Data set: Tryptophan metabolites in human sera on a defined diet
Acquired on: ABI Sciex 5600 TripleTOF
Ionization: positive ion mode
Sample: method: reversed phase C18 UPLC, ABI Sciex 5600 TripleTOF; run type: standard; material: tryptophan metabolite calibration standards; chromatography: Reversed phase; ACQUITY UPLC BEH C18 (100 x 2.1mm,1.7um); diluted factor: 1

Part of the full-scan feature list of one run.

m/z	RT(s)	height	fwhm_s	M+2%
204.162	1113	7.6e1	34	-
265.172	1113	7.3e1	23	-
109.076	1113	6.6e1	34	-
395.379	1116	9.9e1	32	-
271.149	1120	1.7e2	23	-
125.977	1120	1.6e2	39	-
211.135	1120	1.6e2	51	-
196.127	1120	1.5e2	18	-
193.104	1120	1.5e2	21	-
197.105	1120	1.4e2	21	-
239.267	1120	1.4e2	18	-
148.104	1120	1.4e2	16	-
181.143	1120	1.3e2	28	-
191.126	1120	1.3e2	18	-
327.180	1120	1.2e2	25	-
125.118	1120	1.0e2	30	-
223.120	1120	1.0e2	37	-
277.215	1120	9.1e1	9	-
175.167	1120	8.9e1	21	-
179.090	1120	7.3e1	14	-
198.139	1120	6.0e1	25	-
54.037	1122	7.7e1	44	-
116.154	1122	7.3e1	30	-
175.057	1122	6.1e1	25	-
66.038	1122	5.7e1	21	-
74.102	1122	5.3e1	32	-
89.946	1122	3.4e1	14	-
155.094	1125	1.8e2	18	-
235.160	1125	1.3e2	9	-
416.334	1125	1.1e2	18	-
355.116	1125	8.0e1	30	-
186.140	1127	5.8e1	23	-
293.174	1134	1.4e2	21	-
207.124	1134	1.3e2	53	-
383.341	1134	1.3e2	25	-
181.106	1134	1.3e2	23	-
311.222	1134	1.2e2	14	-
285.165	1134	1.2e2	32	-
158.099	1134	9.4e1	16	-
153.144	1134	6.4e1	53	-
201.112	1134	6.2e1	14	-
315.217	1136	2.0e2	23	-
226.977	1136	1.6e2	62	-
311.186	1136	1.6e2	23	-
225.140	1136	1.6e2	11	-
113.143	1136	1.4e2	14	-
269.170	1136	1.4e2	44	-
169.104	1136	1.2e2	46	-
249.146	1136	1.1e2	16	-
170.114	1136	1.1e2	37	-
265.140	1136	1.0e2	23	-
266.204	1136	9.8e1	7	-
429.373	1136	9.8e1	11	-
384.376	1136	9.3e1	14	-
204.163	1136	8.4e1	28	-
216.949	1136	8.1e1	25	-
309.207	1136	7.6e1	23	-
171.167	1136	7.3e1	32	-
169.142	1136	5.6e1	28	-
135.057	1136	5.3e1	25	-
157.137	1136	5.2e1	21	-
199.190	1136	4.0e1	14	-
235.197	1139	2.4e2	21	-
461.388	1139	2.0e2	7	-
275.197	1139	1.7e2	12	-
201.097	1139	1.6e2	32	-
306.198	1139	1.4e2	16	-
221.143	1139	1.2e2	55	-
237.138	1139	1.1e2	41	-
317.149	1139	1.1e2	7	-
257.279	1139	1.1e2	18	-
351.296	1139	1.0e2	32	-
395.380	1139	9.9e1	14	-
125.977	1139	9.8e1	14	-
325.200	1139	9.0e1	23	-
277.173	1139	8.0e1	39	-
141.971	1139	7.5e1	16	-
177.110	1139	6.0e1	16	-
83.056	1139	5.7e1	37	-
155.098	1141	1.0e2	14	-
141.081	1141	6.2e1	18	-
191.092	1143	9.6e1	18	-
211.193	1143	6.4e1	14	-
323.188	1148	2.4e2	18	-
140.002	1148	2.4e2	18	-
140.083	1148	2.3e2	37	-
171.098	1148	2.2e2	11	-
371.363	1148	2.1e2	18	-
273.200	1148	2.1e2	18	-
309.245	1148	1.6e2	14	-
257.169	1148	1.4e2	7	-
133.041	1148	1.3e2	16	-
128.032	1148	1.2e2	21	-
81.527	1148	1.2e2	14	-
147.106	1148	9.8e1	28	-
127.087	1148	8.5e1	28	-
113.117	1148	6.8e1	23	-
81.965	1148	5.5e1	12	-
184.906	1150	2.1e2	32	-
121.978	1150	1.0e2	25	-
